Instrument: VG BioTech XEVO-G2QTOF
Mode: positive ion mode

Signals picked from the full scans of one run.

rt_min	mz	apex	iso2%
0.76	140.961	3.4e2	-
0.76	106.005	3.4e2	-
0.76	527.903	4.7e2	-
0.76	125.987	3.8e2	-
0.76	158.964	3.7e2	-
0.76	496.923	3.3e2	-
0.77	204.975	4.0e2	-
0.77	643.879	3.2e2	-
0.77	288.957	3.2e2	-
0.78	286.956	5.3e2	-
0.78	352.883	7.0e2	-
0.78	434.850	5.5e2	-
0.78	436.838	3.7e2	-
0.78	434.838	3.5e2	-
0.78	351.885	3.7e2	-
0.78	519.821	3.2e2	-
0.79	602.771	7.3e2	-
0.79	472.817	5.5e2	-
0.79	604.774	3.8e2	-
0.79	522.802	3.2e2	-
0.79	686.738	3.2e2	64
0.79	490.805	7.1e2	-
0.79	324.863	5.7e2	-
0.79	304.896	4.6e2	-
0.79	336.844	3.5e2	-
0.79	406.841	4.8e2	-
0.79	572.754	8.4e2	-
0.79	656.715	7.4e2	-
0.79	658.708	6.2e2	-
0.79	474.811	3.2e2	-
0.79	710.667	5.8e2	-
0.79	574.756	4.5e2	-
0.79	824.642	4.0e2	-
0.80	656.703	6.2e2	-
0.80	128.018	5.4e2	-
0.80	826.633	3.3e2	-
0.80	658.717	5.2e2	-
0.80	910.598	3.5e2	-
0.80	628.701	6.2e2	-
0.80	610.717	5.0e2	-
0.80	880.605	4.0e2	-
0.80	778.659	3.2e2	-
0.80	1031.537	3.2e2	-
0.81	1048.480	4.9e2	-
0.81	778.636	4.0e2	-
0.81	862.613	5.5e2	-
0.81	1215.415	4.7e2	-
0.81	922.574	5.2e2	-
0.81	997.544	3.9e2	-
0.81	123.929	3.6e2	-
0.81	1417.347	3.3e2	-
0.81	956.537	3.3e2	-
0.81	610.723	6.6e2	-
0.81	1032.529	5.8e2	-
0.81	1049.491	5.3e2	21
0.81	1081.494	5.1e2	-
0.81	293.852	4.5e2	-
0.81	920.563	4.4e2	-
0.81	1165.468	3.9e2	-
0.81	510.786	3.4e2	-
0.81	572.762	3.2e2	-
0.81	444.798	7.5e2	-
0.81	1005.527	6.9e2	-
0.81	545.738	6.5e2	-
0.81	694.677	6.0e2	-
0.81	1214.425	6.0e2	-
0.81	630.690	5.2e2	-
0.81	965.543	4.7e2	-
0.81	997.524	4.0e2	-
0.81	627.695	3.7e2	-
0.81	1207.443	3.7e2	-
0.81	963.520	3.5e2	-
0.81	1249.411	3.3e2	-
0.81	914.558	3.2e2	-
0.82	1089.476	6.7e2	-
0.82	946.568	5.6e2	-
0.82	543.724	5.1e2	-
0.82	1047.477	5.1e2	-
0.82	1040.514	4.9e2	-
0.82	696.682	4.7e2	-
0.82	1116.499	4.5e2	-
0.82	1039.525	4.2e2	-
0.82	1166.455	4.1e2	-
0.82	1030.531	3.9e2	-
0.82	1083.483	3.7e2	-
0.82	1301.380	3.2e2	-
0.82	1300.394	8.4e2	-
0.82	358.836	7.9e2	-
0.82	921.558	6.8e2	-
0.82	1050.508	6.6e2	-
0.82	948.567	5.7e2	-
0.82	955.551	5.0e2	71
0.82	1173.445	4.8e2	-
0.82	1125.477	4.1e2	-
0.82	1257.395	3.6e2	-
0.82	1123.487	3.5e2	-
0.82	1386.358	3.4e2	-
0.82	881.574	3.2e2	-
0.82	1047.507	8.0e2	-
0.82	444.794	6.9e2	-
0.82	1089.486	6.8e2	-
0.82	1302.384	5.1e2	-
0.82	1082.496	4.6e2	-
0.82	1091.472	4.6e2	-
0.82	998.516	4.2e2	-
0.82	1428.318	4.0e2	-
0.82	1217.417	3.8e2	-
0.82	1114.494	3.6e2	-
0.82	1133.445	3.2e2	-
0.82	864.620	3.2e2	-
0.82	1090.486	7.6e2	21
0.82	1046.514	7.3e2	-
0.82	1384.355	6.5e2	-
0.82	1046.482	6.3e2	-
0.82	1298.373	4.4e2	-
0.82	1175.443	4.2e2	-
0.82	714.650	4.1e2	-
0.82	1250.408	3.9e2	-
0.82	1383.367	3.5e2	-
0.82	1200.472	3.3e2	-
0.82	612.724	3.1e2	-
0.82	1006.520	6.7e2	-
0.82	966.530	6.5e2	-
0.82	1040.500	4.3e2	-
0.82	913.565	4.2e2	-
0.82	1368.377	4.1e2	-
0.82	1004.515	3.6e2	-
0.82	1298.411	3.5e2	-
0.82	1214.459	3.3e2	-
0.83	1131.466	8.0e2	-
0.83	444.803	6.1e2	-
0.83	921.541	4.9e2	-
0.83	1174.466	4.8e2	-
0.83	1208.438	3.7e2	-
0.83	1174.433	5.2e2	-
0.83	1131.486	4.9e2	-
0.83	966.548	4.9e2	-
0.83	1385.356	4.4e2	-
0.83	998.531	4.1e2	-
0.83	1292.411	3.5e2	-
0.83	1468.320	3.3e2	-
0.83	1382.338	3.2e2	-
0.83	610.718	5.6e2	-
0.83	1134.456	5.5e2	-
0.83	922.546	4.8e2	-
0.83	798.618	4.5e2	-
0.83	1299.394	4.2e2	-
0.83	630.677	3.3e2	-
0.83	1132.473	7.5e2	-
0.83	459.780	7.1e2	-
0.83	694.675	3.2e2	-
0.83	601.769	6.6e2	-
0.83	358.831	5.0e2	-
0.83	489.807	5.0e2	-
0.83	1046.536	4.2e2	-
0.84	657.712	3.1e2	-
0.84	489.790	6.6e2	-
0.84	210.881	6.3e2	-
0.84	265.926	7.0e2	-
0.84	183.960	5.3e2	-
0.84	276.870	4.8e2	-
0.84	519.809	3.8e2	-
0.84	153.946	3.4e2	-
0.84	348.903	3.2e2	-
0.84	558.837	7.7e2	-
0.84	237.910	6.0e2	-
0.84	534.707	5.4e2	-
0.84	583.751	5.0e2	-
0.84	333.874	4.9e2	-
0.84	403.836	4.7e2	-
0.84	474.875	4.6e2	-
0.84	308.946	4.5e2	-
0.84	667.720	3.3e2	-
0.84	448.741	8.2e2	-
0.84	499.800	8.0e2	-
0.84	153.951	7.7e2	-
0.84	450.743	6.5e2	-
0.84	333.893	5.9e2	-
0.84	249.931	4.6e2	-
0.84	585.753	4.5e2	-
0.84	600.782	3.8e2	-
0.84	292.940	3.2e2	-
0.84	532.694	5.0e2	-
0.85	309.847	5.1e2	-
0.85	223.999	3.6e2	-
0.85	311.844	3.3e2	-
0.85	249.911	7.3e2	-
0.85	380.885	4.5e2	-
0.85	419.939	3.4e2	-
0.85	298.919	3.2e2	-
0.85	323.845	8.1e2	-
0.85	335.863	7.8e2	-
0.85	395.785	3.8e2	-
0.85	432.928	6.3e2	-
0.85	393.982	5.0e2	-
0.85	222.030	4.6e2	-
0.85	418.905	4.0e2	-
0.85	296.924	3.3e2	-
0.86	342.107	6.5e2	-
0.86	472.880	5.2e2	-
0.86	168.007	3.3e2	-
0.86	383.855	6.5e2	-
0.86	383.842	6.2e2	-
0.86	176.090	5.9e2	-
0.86	348.782	3.3e2	-
0.86	149.065	8.4e2	-
0.86	279.049	8.1e2	-
0.86	345.890	5.8e2	-
0.86	397.870	5.5e2	-
0.86	186.034	4.9e2	-
0.86	74.024	4.5e2	-
0.86	175.146	4.1e2	-
0.86	184.074	8.5e2	-
0.86	225.970	4.2e2	-
0.86	446.762	4.2e2	-
0.86	133.061	4.1e2	-
0.86	472.896	3.8e2	-
0.86	608.814	3.4e2	-
0.87	219.025	7.0e2	-
0.87	88.039	5.9e2	-
0.87	382.081	4.5e2	-
0.87	176.892	4.3e2	-
0.87	252.017	3.2e2	-
0.88	258.111	5.7e2	-
0.88	132.054	3.8e2	-
0.88	399.149	3.6e2	-
0.88	109.029	4.0e2	-
0.88	219.028	5.4e2	-
0.88	132.114	4.6e2	-
0.89	247.058	8.3e2	-
0.89	249.036	5.8e2	-
0.89	472.831	3.6e2	-
0.89	134.084	3.5e2	-
0.89	113.071	5.7e2	-
0.89	357.249	4.1e2	-
0.90	249.040	3.3e2	-
0.90	120.063	3.4e2	-
0.90	472.841	3.2e2	-
0.90	259.900	3.2e2	-
0.91	243.029	3.6e2	-
0.91	193.932	3.6e2	-
0.91	241.891	4.1e2	-
0.91	193.929	3.2e2	-
0.91	241.887	4.0e2	-
0.92	128.951	7.0e2	-
0.92	331.887	5.3e2	-
0.92	210.934	4.0e2	-
0.92	231.025	3.6e2	-
0.92	130.967	8.6e2	-
0.92	225.021	5.3e2	-
0.93	335.979	6.9e2	-
0.93	353.086	5.6e2	-
0.93	323.075	4.8e2	-
0.93	323.082	3.5e2	-
0.93	494.011	5.5e2	-
0.93	231.029	4.2e2	-
0.93	114.972	3.9e2	-
0.93	204.088	3.3e2	-
0.93	486.032	5.2e2	-
0.93	70.069	4.5e2	-
0.93	247.057	4.7e2	-
0.93	279.039	4.1e2	-
0.93	306.005	7.3e2	-
0.93	149.065	4.3e2	-
0.93	486.027	3.7e2	-
0.93	277.001	3.4e2	-
0.94	365.107	7.4e2	-
0.94	429.939	5.3e2	-
0.94	739.160	5.0e2	-
0.94	426.174	4.1e2	-
0.94	558.082	3.9e2	-
0.94	130.965	3.5e2	-
0.94	783.210	3.5e2	-
0.94	120.067	3.4e2	-
0.94	187.108	3.3e2	-
0.94	69.034	8.1e2	-
0.94	163.061	6.9e2	-
0.94	141.958	5.1e2	-
0.94	411.153	3.8e2	-
0.94	109.029	6.2e2	-
0.94	157.014	4.7e2	-
0.94	95.050	4.3e2	-
0.94	276.121	4.2e2	-
0.94	517.006	3.3e2	-
0.94	543.133	5.7e2	-
0.94	723.199	5.5e2	-
0.94	577.103	4.2e2	-
0.94	541.147	3.7e2	-
0.94	130.088	5.1e2	-
0.95	225.014	7.8e2	-
0.95	837.130	7.7e2	-
0.95	147.065	7.6e2	-
0.95	558.089	6.5e2	-
0.95	319.215	6.0e2	-
0.95	410.017	6.0e2	-
0.95	525.195	4.2e2	-
0.95	384.091	3.6e2	-
0.95	162.081	3.5e2	-
0.95	591.987	3.2e2	-
0.95	348.070	6.4e2	-
0.95	144.102	5.5e2	-
0.95	723.191	5.2e2	-
0.95	444.165	5.1e2	-
0.95	115.039	4.4e2	-
0.95	494.001	4.1e2	-
0.95	189.040	3.3e2	-
0.95	405.014	3.1e2	-
0.95	444.171	6.0e2	-
0.95	187.107	5.0e2	-
0.95	836.143	4.9e2	-
0.95	783.227	4.4e2	-
0.95	433.022	4.1e2	-
0.95	129.019	7.5e2	-
0.95	140.109	3.8e2	-
0.95	758.133	3.4e2	-
0.95	523.178	7.9e2	-
0.95	294.002	7.4e2	-
0.95	837.147	5.8e2	-
0.95	497.084	5.2e2	-
0.95	495.068	5.0e2	-
0.95	525.185	4.7e2	-
0.95	712.209	3.6e2	-
0.95	476.165	6.4e2	-
0.95	541.144	4.7e2	-
0.95	233.984	4.6e2	-
0.95	204.089	4.5e2	-
0.95	289.097	4.1e2	-
0.96	307.083	8.4e2	-
0.96	174.076	7.1e2	-
0.96	410.011	5.5e2	-
0.96	130.086	8.3e2	-
0.96	613.162	6.2e2	-
0.96	650.204	6.1e2	-
0.96	441.099	4.5e2	-
0.96	527.213	4.1e2	-
0.96	160.109	3.7e2	-
0.96	758.116	3.7e2	-
0.96	558.082	3.5e2	-
0.96	541.135	5.4e2	-
0.96	414.037	5.4e2	-
0.96	433.028	3.3e2	-
0.96	147.073	8.7e2	-
0.96	410.023	5.4e2	-
0.96	576.086	5.0e2	-
0.96	442.165	5.0e2	-
0.96	162.078	4.4e2	-
0.96	325.103	3.7e2	-
0.96	347.148	8.6e2	-
0.96	495.013	6.4e2	-
0.96	497.069	3.7e2	-
0.96	664.124	3.7e2	-
0.96	578.109	3.2e2	-
0.97	160.102	3.8e2	-
0.97	163.058	3.5e2	-
0.97	181.050	3.5e2	-
0.97	757.113	3.4e2	-
0.97	225.016	5.6e2	-
0.97	348.074	4.7e2	-
0.97	490.177	4.5e2	-
0.97	172.061	4.4e2	-
0.97	379.173	4.1e2	-
0.97	571.190	4.1e2	-
0.97	245.062	3.8e2	-
0.97	343.115	3.5e2	-
0.97	303.069	3.5e2	-
0.97	187.002	3.5e2	-
0.97	99.046	3.4e2	-
0.97	738.143	5.7e2	-
0.97	324.015	4.0e2	-
0.97	476.155	3.7e2	-
0.97	571.177	3.1e2	-
0.97	307.087	4.8e2	-
0.97	411.166	3.7e2	-
0.97	426.161	3.2e2	-
0.97	234.066	3.1e2	-
0.98	405.006	7.5e2	-
0.98	444.179	3.1e2	-
0.98	72.082	7.4e2	-
0.98	284.209	5.0e2	-
0.98	181.046	4.4e2	-
0.98	216.967	3.9e2	-
0.98	265.109	4.6e2	-
0.98	324.010	4.1e2	-
0.98	231.099	3.5e2	-
0.98	365.101	5.4e2	-
0.98	368.003	5.0e2	-
0.98	650.208	4.2e2	-
0.98	277.938	6.6e2	-
0.98	348.067	4.1e2	-
0.99	460.210	7.9e2	-
0.99	531.075	3.5e2	-
0.99	365.107	5.2e2	-
0.99	180.050	5.5e2	-
0.99	202.955	3.5e2	-
0.99	219.965	3.2e2	-
0.99	664.133	3.1e2	-
0.99	363.978	3.9e2	-
0.99	321.963	5.2e2	-
0.99	230.992	4.2e2	-
0.99	111.082	3.4e2	-
